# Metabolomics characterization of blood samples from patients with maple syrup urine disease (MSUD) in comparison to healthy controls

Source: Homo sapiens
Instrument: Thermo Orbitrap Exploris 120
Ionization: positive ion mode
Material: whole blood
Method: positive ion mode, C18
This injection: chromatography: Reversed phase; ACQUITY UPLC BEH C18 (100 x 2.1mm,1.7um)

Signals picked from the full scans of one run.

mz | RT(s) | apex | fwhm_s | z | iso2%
327.1405 | 363 | 7.6e6 | 2 | - | -
305.1584 | 363 | 4.8e6 | 2 | - | -
270.3148 | 363 | 3.4e6 | 2 | - | -
214.2525 | 363 | 3.1e6 | 2 | - | -
343.1143 | 363 | 1.8e6 | 2 | - | -
226.1222 | 363 | 1.7e6 | 3 | - | -
373.1334 | 363 | 1.7e6 | 2 | - | -
200.2369 | 363 | 1.5e6 | 2 | - | -
246.1516 | 363 | 1.5e7 | 3 | 1 | -
398.2403 | 363 | 1.2e7 | 3 | 1 | -
463.3628 | 363 | 8.8e6 | 2 | 1 | -
119.0853 | 363 | 4.4e6 | 4 | - | -
172.9561 | 363 | 3.1e6 | 24 | - | -
414.2141 | 363 | 3.0e6 | 3 | - | -
220.1311 | 363 | 2.0e6 | 2 | - | -
186.2214 | 363 | 1.5e6 | 2 | - | -
245.2664 | 363 | 1.4e6 | 5 | - | -
327.0072 | 363 | 1.4e6 | 2 | - | -
158.1537 | 364 | 1.6e7 | 4 | - | -
477.3424 | 364 | 1.2e7 | 3 | 1 | -
98.5123 | 364 | 2.4e6 | 8 | - | -
98.9844 | 364 | 1.4e6 | 11 | - | -
286.3097 | 364 | 2.6e6 | 4 | - | -
130.0862 | 364 | 1.4e6 | 14 | - | -
91.0545 | 365 | 1.3e7 | 1 | - | -
244.2629 | 365 | 7.2e6 | 5 | - | -
286.2734 | 365 | 2.7e6 | 4 | - | -
83.0859 | 365 | 7.5e6 | 50 | - | -
269.6353 | 365 | 4.9e6 | 1 | - | -
260.1200 | 365 | 4.3e6 | 3 | 2 | -
248.6121 | 365 | 3.7e6 | 3 | 2 | -
170.1537 | 365 | 1.9e6 | 5 | - | -
212.2370 | 365 | 1.6e6 | 3 | - | -
149.1323 | 365 | 1.3e6 | 3 | - | -
426.1950 | 366 | 1.3e7 | 2 | 2 | -
473.1565 | 366 | 8.0e6 | 3 | 1 | 44
239.6069 | 366 | 7.6e6 | 3 | 2 | -
494.2521 | 366 | 5.5e6 | 3 | 1 | -
295.1170 | 366 | 5.2e6 | 2 | - | -
851.3951 | 366 | 4.7e6 | 1 | - | -
846.4401 | 366 | 4.6e6 | 2 | - | -
117.0699 | 366 | 4.5e6 | 3 | - | -
228.0989 | 366 | 4.2e6 | 2 | - | -
847.4433 | 366 | 4.0e6 | 2 | - | -
104.0624 | 366 | 3.5e6 | 3 | - | -
370.2941 | 366 | 3.3e6 | 3 | - | -
172.5705 | 366 | 2.9e6 | 3 | - | -
103.0545 | 366 | 2.7e6 | 3 | - | -
495.1523 | 366 | 2.6e6 | 3 | - | -
115.0544 | 366 | 2.5e6 | 3 | - | -
133.0646 | 366 | 2.5e6 | 3 | - | -
500.1753 | 366 | 2.3e6 | 3 | - | -
111.0442 | 366 | 2.3e6 | 3 | - | -
533.2135 | 366 | 2.2e6 | 3 | - | -
867.3702 | 366 | 2.1e6 | 2 | - | -
177.1271 | 366 | 2.0e6 | 4 | - | -
505.1064 | 366 | 1.5e6 | 3 | - | -
511.1249 | 366 | 1.5e6 | 3 | - | -
172.1330 | 366 | 1.0e6 | 4 | - | -
419.2772 | 366 | 9.0e5 | 4 | - | -
460.2681 | 366 | 1.3e7 | 6 | 1 | -
502.3150 | 366 | 1.0e7 | 3 | 1 | -
446.2526 | 366 | 7.4e6 | 3 | - | -
516.3280 | 366 | 7.0e6 | 3 | 1 | -
397.2000 | 366 | 4.4e6 | 3 | 1 | -
182.0090 | 366 | 3.3e6 | 3 | - | -
357.2670 | 366 | 2.0e6 | 9 | - | -
299.1482 | 366 | 1.5e6 | 3 | - | -
147.0650 | 366 | 1.4e6 | 3 | - | -
390.3568 | 367 | 6.6e6 | 3 | 1 | -
282.2713 | 367 | 2.1e6 | 6 | - | -
417.2442 | 367 | 1.1e6 | 6 | - | -
184.1694 | 367 | 3.3e6 | 3 | - | -
115.0948 | 367 | 1.8e6 | 8 | - | -
339.2059 | 367 | 1.7e6 | 4 | - | -
154.9900 | 367 | 1.6e6 | 22 | - | -
89.0713 | 367 | 1.2e6 | 22 | - | -
256.2267 | 367 | 1.2e6 | 2 | - | -
110.0202 | 368 | 5.5e6 | 21 | - | -
111.0204 | 368 | 2.1e6 | 22 | - | -
197.0369 | 368 | 1.8e6 | 25 | - | -
241.1728 | 368 | 9.5e6 | 3 | - | -
258.2787 | 368 | 5.1e6 | 2 | - | -
395.3085 | 368 | 3.6e6 | 3 | - | -
495.3455 | 368 | 3.1e6 | 3 | - | -
493.2595 | 368 | 2.9e6 | 3 | - | -
170.0963 | 368 | 1.5e6 | 2 | - | -
174.9531 | 368 | 1.2e6 | 7 | - | -
358.2811 | 369 | 1.5e7 | 3 | - | -
451.2748 | 369 | 7.9e6 | 3 | 1 | -
476.3149 | 369 | 2.8e6 | 3 | - | -
260.1673 | 369 | 2.6e6 | 3 | - | -
447.2561 | 369 | 2.0e6 | 4 | - | -
314.3409 | 369 | 1.9e6 | 2 | - | -
509.2331 | 369 | 1.9e6 | 3 | - | -
471.2650 | 369 | 1.8e6 | 3 | - | -
531.2182 | 369 | 1.6e6 | 2 | - | -
473.2630 | 369 | 1.4e6 | 4 | - | -
524.2683 | 369 | 1.2e6 | 2 | - | -
331.2083 | 369 | 9.6e5 | 7 | - | -
133.1011 | 369 | 8.4e5 | 7 | - | -
106.0734 | 369 | 8.0e5 | 5 | - | -
227.1749 | 369 | 2.3e6 | 26 | - | -
341.2768 | 369 | 2.1e6 | 2 | - | -
272.2942 | 369 | 1.8e6 | 4 | - | -
581.0881 | 369 | 1.5e6 | 2 | - | -
475.3230 | 369 | 1.4e6 | 3 | - | -
279.1010 | 369 | 1.1e6 | 2 | - | -
202.0158 | 369 | 1.1e6 | 5 | - | -
398.3255 | 369 | 1.5e7 | 3 | 1 | -
416.3356 | 369 | 2.4e6 | 3 | - | -
357.2237 | 369 | 1.3e6 | 2 | - | -
317.2102 | 369 | 7.8e5 | 3 | - | -
268.2264 | 369 | 7.8e5 | 4 | - | -
386.3255 | 370 | 3.5e6 | 4 | - | -
424.3409 | 370 | 3.4e6 | 3 | - | -
74.0605 | 370 | 3.0e6 | 35 | - | -
448.3406 | 370 | 1.6e6 | 2 | - | -
162.0344 | 370 | 1.0e6 | 3 | - | -
457.2758 | 370 | 5.1e6 | 3 | - | -
163.0723 | 370 | 2.4e6 | 4 | - | -
452.3204 | 370 | 2.1e6 | 3 | - | -
442.3517 | 370 | 1.8e6 | 3 | - | -
354.3357 | 370 | 1.4e6 | 4 | - | -
299.1748 | 370 | 1.1e6 | 6 | - | -
342.0763 | 370 | 1.1e6 | 2 | - | -
255.1560 | 370 | 1.0e6 | 4 | - | -
355.2443 | 371 | 7.9e6 | 3 | 1 | -
415.3012 | 371 | 7.7e6 | 2 | 1 | -
327.2130 | 371 | 7.2e6 | 3 | - | -
357.2587 | 371 | 4.1e6 | 2 | - | -
445.3121 | 371 | 3.5e6 | 3 | - | -
385.2549 | 371 | 3.4e6 | 3 | - | -
195.0982 | 371 | 2.6e6 | 3 | - | -
294.2421 | 371 | 2.2e6 | 7 | - | -
181.1193 | 371 | 1.6e6 | 2 | - | -
223.1297 | 371 | 1.3e6 | 4 | - | -
268.2630 | 371 | 1.3e6 | 9 | - | -
167.1036 | 371 | 1.1e6 | 3 | - | -
266.2836 | 371 | 1.1e6 | 4 | - | -
151.0724 | 371 | 5.8e6 | 3 | - | -
239.1610 | 371 | 4.8e6 | 3 | - | -
418.3879 | 371 | 4.6e6 | 3 | 1 | -
225.1452 | 371 | 3.4e6 | 2 | - | -
150.1123 | 371 | 2.5e6 | 22 | - | -
281.2946 | 371 | 2.4e6 | 3 | - | -
714.4919 | 371 | 2.0e6 | 2 | - | -
358.3669 | 371 | 1.3e6 | 3 | - | -
90.0553 | 371 | 1.2e6 | 37 | - | -
269.1715 | 371 | 1.2e6 | 2 | - | -
261.1304 | 371 | 1.1e6 | 7 | - | -
270.2421 | 371 | 1.0e6 | 8 | - | -
119.0880 | 371 | 8.3e5 | 2 | - | -
182.9849 | 372 | 5.2e6 | 26 | - | -
433.1766 | 372 | 1.6e6 | 3 | - | -
252.2680 | 372 | 1.4e6 | 3 | - | -
253.2401 | 372 | 8.6e5 | 4 | - | -
264.2680 | 372 | 8.3e5 | 4 | - | -
316.2241 | 372 | 8.2e5 | 4 | - | -
282.1892 | 372 | 7.9e5 | 7 | - | -
186.1850 | 372 | 8.6e6 | 3 | - | -
342.3723 | 372 | 3.9e6 | 3 | - | -
89.5071 | 372 | 1.9e6 | 8 | - | -
341.2677 | 372 | 1.5e6 | 2 | - | -
329.1657 | 372 | 1.3e6 | 6 | - | -
284.3305 | 372 | 1.2e6 | 2 | - | -
329.0046 | 372 | 1.1e6 | 5 | - | -
391.2826 | 372 | 9.5e5 | 11 | - | -
322.2709 | 372 | 9.5e5 | 2 | - | -
113.9638 | 372 | 8.1e5 | 5 | - | -
281.1642 | 373 | 6.0e6 | 6 | 1 | -
708.4865 | 373 | 1.2e6 | 2 | - | -
284.2943 | 373 | 6.9e6 | 22 | - | -
323.2111 | 373 | 5.1e6 | 2 | - | -
103.0949 | 374 | 2.1e6 | 28 | - | -
664.4605 | 374 | 1.9e6 | 3 | - | -
249.1845 | 374 | 1.7e6 | 7 | - | -
425.3428 | 374 | 1.6e6 | 5 | - | -
235.1688 | 374 | 1.2e6 | 4 | - | -
357.3548 | 374 | 4.3e6 | 4 | - | -
576.4094 | 374 | 3.1e6 | 2 | - | -
620.4350 | 374 | 2.8e6 | 3 | - | -
81.0533 | 374 | 2.2e6 | 43 | - | -
360.3615 | 374 | 1.9e6 | 3 | - | -
444.3673 | 374 | 1.8e6 | 3 | - | -
312.3255 | 374 | 1.3e6 | 7 | - | -
453.3419 | 374 | 1.1e6 | 12 | - | -
804.5521 | 374 | 9.8e5 | 6 | - | -
424.2502 | 374 | 8.4e5 | 2 | - | -
246.2422 | 374 | 8.1e5 | 5 | - | -
414.3567 | 375 | 1.0e7 | 3 | 1 | -
399.1770 | 375 | 7.5e6 | 3 | 1 | -
428.3808 | 375 | 4.6e6 | 7 | - | -
286.3097 | 375 | 4.2e6 | 4 | - | -
378.2476 | 375 | 3.7e6 | 2 | - | -
532.3827 | 375 | 2.4e6 | 3 | - | -
581.3644 | 375 | 1.8e6 | 3 | - | -
259.1526 | 375 | 1.7e6 | 5 | - | -
129.0182 | 375 | 1.7e6 | 5 | - | -
408.2920 | 375 | 1.5e6 | 2 | - | -
185.0806 | 375 | 1.2e6 | 4 | - | -
315.1946 | 375 | 1.1e6 | 3 | - | -
84.0874 | 375 | 9.0e5 | 4 | - | -
103.1120 | 375 | 1.1e7 | 40 | - | -
190.0495 | 375 | 4.7e6 | 3 | - | -
212.2006 | 375 | 4.6e6 | 4 | - | -
537.3389 | 375 | 1.7e6 | 3 | - | -
321.2586 | 375 | 1.3e6 | 9 | - | -
191.0700 | 376 | 1.2e7 | 3 | 1 | -
205.0856 | 376 | 7.7e6 | 3 | - | -
121.0285 | 376 | 6.0e6 | 3 | - | -
167.0336 | 376 | 5.2e6 | 3 | - | -
493.3116 | 376 | 3.0e6 | 3 | - | -
446.4195 | 376 | 2.1e6 | 4 | - | -
192.0941 | 376 | 2.0e6 | 2 | - | -
139.0388 | 376 | 2.0e6 | 2 | - | -
224.2005 | 376 | 1.9e6 | 4 | - | -
79.0547 | 376 | 1.1e6 | 11 | - | -
261.2207 | 376 | 5.1e6 | 4 | 1 | -
334.2134 | 376 | 3.7e6 | 4 | - | -
444.3311 | 376 | 1.1e6 | 2 | - | -
171.1173 | 376 | 1.1e6 | 4 | - | -
419.3136 | 376 | 1.1e6 | 7 | - | -
86.0879 | 376 | 9.9e5 | 13 | - | -
113.0599 | 376 | 8.5e5 | 4 | - | -
217.1044 | 376 | 7.7e5 | 3 | - | -
318.2395 | 377 | 1.2e7 | 4 | 1 | -
402.3932 | 377 | 7.9e6 | 4 | 1 | -
84.0951 | 377 | 3.8e6 | 11 | - | -
405.2603 | 377 | 2.7e6 | 2 | - | -
449.2863 | 377 | 2.4e6 | 3 | - | -
255.2427 | 377 | 2.2e6 | 3 | - | -
518.3226 | 377 | 1.8e6 | 5 | - | -
137.0959 | 377 | 8.7e5 | 3 | - | -
148.0966 | 377 | 8.6e5 | 11 | - | -
526.2917 | 377 | 5.2e6 | 3 | 1 | -
134.0711 | 377 | 3.4e6 | 37 | - | -
722.5033 | 377 | 2.2e6 | 3 | - | -
335.2181 | 377 | 2.2e6 | 6 | - | -
223.1536 | 377 | 1.7e6 | 30 | - | -
362.2404 | 377 | 1.3e6 | 13 | - | -
127.1117 | 377 | 8.3e5 | 5 | - | -
403.2317 | 377 | 1.2e7 | 3 | 1 | -
441.1874 | 377 | 8.8e6 | 3 | 1 | -
678.4777 | 377 | 3.8e6 | 4 | 1 | -
317.2104 | 377 | 2.6e6 | 4 | - | -
655.3800 | 377 | 2.0e6 | 2 | - | -
311.2573 | 377 | 1.8e6 | 6 | - | -
683.4321 | 377 | 1.8e6 | 3 | - | -
490.2890 | 377 | 1.7e6 | 3 | - | -
130.0862 | 377 | 1.6e6 | 19 | - | -
89.0601 | 377 | 9.9e5 | 19 | - | -
88.1278 | 377 | 8.6e5 | 10 | - | -
282.3665 | 377 | 8.5e5 | 11 | - | -
276.2315 | 378 | 7.9e6 | 4 | 1 | -
468.3073 | 378 | 5.4e6 | 3 | 1 | -
634.4505 | 378 | 4.4e6 | 3 | 1 | -
595.3796 | 378 | 2.4e6 | 3 | - | -
639.4062 | 378 | 2.1e6 | 3 | - | -
766.5297 | 378 | 1.1e6 | 3 | - | -
111.0806 | 378 | 9.5e5 | 3 | - | -
94.5472 | 378 | 9.0e5 | 3 | - | -
226.2162 | 378 | 9.3e6 | 4 | 1 | -
288.1985 | 378 | 7.3e6 | 4 | 1 | -
382.4398 | 378 | 7.2e6 | 4 | 1 | -
361.2725 | 378 | 4.5e6 | 3 | 1 | -
452.2761 | 378 | 4.0e6 | 4 | 1 | -
454.3881 | 378 | 2.6e6 | 3 | - | -
540.2473 | 378 | 1.5e6 | 3 | - | -
129.1022 | 378 | 1.3e6 | 13 | - | -
325.1976 | 378 | 1.0e6 | 2 | - | -
253.2403 | 378 | 8.5e5 | 3 | - | -
117.0700 | 378 | 8.3e5 | 3 | - | -
517.3697 | 379 | 1.5e7 | 3 | 1 | -
502.2917 | 379 | 1.2e7 | 3 | 1 | -
399.2705 | 379 | 1.1e7 | 3 | 1 | -
544.3387 | 379 | 5.4e6 | 4 | 1 | -
546.3985 | 379 | 4.9e6 | 2 | - | -
590.4249 | 379 | 4.6e6 | 3 | 1 | -
524.2736 | 379 | 3.6e6 | 3 | 1 | -
551.3539 | 379 | 3.5e6 | 4 | 1 | -
459.3281 | 379 | 3.2e6 | 3 | - | -
457.3118 | 379 | 2.8e6 | 3 | - | -
267.1559 | 379 | 2.3e6 | 3 | - | -
308.2942 | 379 | 1.9e6 | 4 | - | -
251.1612 | 379 | 1.9e6 | 5 | - | -
113.1075 | 379 | 1.8e6 | 17 | - | -
567.3272 | 379 | 1.8e6 | 3 | - | -
292.2260 | 379 | 1.6e6 | 5 | - | -
566.3199 | 379 | 1.5e6 | 4 | - | -
357.2670 | 379 | 1.5e6 | 7 | - | -
474.2581 | 379 | 1.3e6 | 4 | - | -
643.2832 | 379 | 1.3e6 | 4 | - | -
611.3540 | 379 | 1.1e6 | 3 | - | -
369.2600 | 379 | 1.5e7 | 4 | 1 | -
177.0880 | 379 | 1.1e7 | 4 | - | -
487.3590 | 379 | 9.5e6 | 4 | 1 | -
237.1454 | 379 | 8.0e6 | 5 | - | -
427.3018 | 379 | 7.1e6 | 4 | 1 | -
320.2552 | 379 | 5.3e6 | 11 | - | -
337.2728 | 379 | 3.6e6 | 6 | - | -
532.2786 | 379 | 3.0e6 | 6 | 1 | -
295.1870 | 379 | 3.0e6 | 5 | - | -
502.3725 | 379 | 2.8e6 | 3 | - | -
336.2292 | 379 | 2.3e6 | 5 | - | -
258.2422 | 379 | 2.2e6 | 2 | - | -
179.1037 | 379 | 1.4e6 | 4 | - | -
298.2733 | 380 | 8.9e6 | 5 | 1 | -
83.0608 | 380 | 5.0e6 | 36 | - | -
507.3284 | 380 | 4.8e6 | 3 | - | -
214.2162 | 380 | 3.1e6 | 3 | - | -
528.3074 | 380 | 3.0e6 | 4 | - | -
184.0731 | 380 | 2.5e6 | 6 | - | -
311.2184 | 380 | 2.2e6 | 3 | - | -
500.2740 | 380 | 1.8e6 | 6 | - | -
373.1202 | 380 | 1.7e6 | 4 | - | -
314.3412 | 380 | 1.1e6 | 4 | - | -
223.1298 | 380 | 1.1e6 | 7 | - | -
768.5501 | 380 | 1.0e6 | 6 | - | -
248.2449 | 380 | 8.0e5 | 4 | - | -
478.2897 | 380 | 4.7e6 | 3 | - | -
463.3021 | 380 | 4.0e6 | 4 | - | -
214.1797 | 380 | 3.8e6 | 3 | - | -
200.1642 | 380 | 2.3e6 | 3 | - | -
357.1463 | 380 | 1.5e6 | 5 | - | -
732.5491 | 380 | 1.0e6 | 2 | - | -
310.3097 | 381 | 1.3e7 | 22 | 1 | -
455.3202 | 381 | 5.9e6 | 28 | - | -
235.2052 | 381 | 5.3e6 | 4 | - | -
170.1173 | 381 | 3.1e6 | 4 | - | -
421.2661 | 381 | 3.0e6 | 25 | - | -
273.1666 | 381 | 1.8e6 | 29 | - | -
305.1566 | 381 | 1.6e6 | 20 | - | -
153.0909 | 381 | 1.5e6 | 3 | - | -
458.3467 | 381 | 1.5e6 | 4 | - | -
95.0494 | 381 | 1.4e6 | 8 | - | -
570.3540 | 381 | 1.1e6 | 3 | - | -
113.0599 | 381 | 9.6e5 | 4 | - | -
104.1153 | 381 | 7.8e5 | 6 | - | -
542.3205 | 381 | 6.9e6 | 5 | 1 | -
754.5366 | 381 | 3.3e6 | 12 | 1 | -
531.2725 | 381 | 2.9e6 | 3 | - | -
558.2943 | 381 | 2.9e6 | 5 | - | -
217.1947 | 381 | 2.7e6 | 4 | - | -
632.3567 | 381 | 1.7e6 | 2 | - | -
266.2554 | 381 | 1.7e6 | 15 | - | -
172.1329 | 382 | 1.4e7 | 4 | 1 | -
368.2189 | 382 | 4.4e6 | 4 | - | -
504.3067 | 382 | 3.6e6 | 4 | - | -
294.2421 | 382 | 3.5e6 | 4 | - | -
363.2886 | 382 | 2.2e6 | 3 | - | -
155.1065 | 382 | 2.1e6 | 3 | - | -
98.9191 | 382 | 1.8e6 | 18 | - | -
548.2977 | 382 | 1.1e6 | 2 | - | -
444.3312 | 382 | 1.0e6 | 2 | - | -
456.4399 | 382 | 5.1e6 | 4 | 1 | -
352.2450 | 382 | 3.0e6 | 4 | - | -
188.1278 | 382 | 3.0e6 | 3 | - | -
363.2243 | 382 | 2.6e6 | 19 | - | -
728.5200 | 382 | 2.3e6 | 12 | 1 | -
556.4405 | 382 | 2.2e6 | 3 | - | -
600.4672 | 382 | 2.0e6 | 2 | - | -
328.3203 | 382 | 1.6e6 | 2 | - | -
761.5874 | 382 | 1.4e6 | 4 | - | -
329.1661 | 382 | 1.4e6 | 8 | - | -
194.1150 | 382 | 1.3e6 | 4 | - | -
594.3890 | 382 | 1.2e6 | 13 | - | -
127.1117 | 382 | 1.1e6 | 4 | - | -
512.4143 | 383 | 2.8e6 | 2 | - | -
173.0782 | 383 | 2.8e6 | 12 | - | -
558.4357 | 383 | 2.1e6 | 2 | - | -
353.2079 | 383 | 1.5e6 | 2 | - | -
482.3228 | 383 | 1.5e6 | 3 | - | -
561.3961 | 383 | 1.3e6 | 3 | - | -
148.0965 | 383 | 1.2e6 | 3 | - | -
436.2812 | 383 | 1.1e6 | 3 | - | -
157.1222 | 383 | 1.0e6 | 4 | - | -
412.0223 | 383 | 9.7e5 | 2 | - | -
337.2340 | 383 | 8.8e6 | 3 | 1 | -
315.2524 | 383 | 4.9e6 | 9 | 1 | -
340.2834 | 383 | 3.0e6 | 2 | - | -
246.1389 | 383 | 1.5e6 | 22 | - | -
233.1314 | 383 | 1.5e6 | 16 | - | -
610.1825 | 383 | 1.4e6 | 8 | - | -
465.3077 | 383 | 1.4e6 | 3 | - | -
684.2009 | 383 | 1.2e6 | 4 | - | -
474.3509 | 383 | 1.2e6 | 4 | - | -
233.2259 | 383 | 1.1e6 | 3 | - | -
331.1451 | 383 | 1.1e6 | 11 | - | -
222.1847 | 383 | 9.9e5 | 3 | - | -
342.2250 | 383 | 8.5e5 | 3 | - | -
658.5077 | 383 | 8.4e5 | 2 | - | -
445.4071 | 384 | 3.3e6 | 17 | - | -
530.3210 | 384 | 1.4e6 | 4 | - | -
764.1757 | 384 | 1.4e6 | 4 | - | -
416.3087 | 384 | 1.2e6 | 3 | - | -
362.2655 | 384 | 1.1e6 | 2 | - | -
240.2318 | 384 | 1.0e7 | 3 | 1 | -
243.2102 | 384 | 5.0e6 | 4 | - | -
546.3540 | 384 | 3.5e6 | 4 | - | -
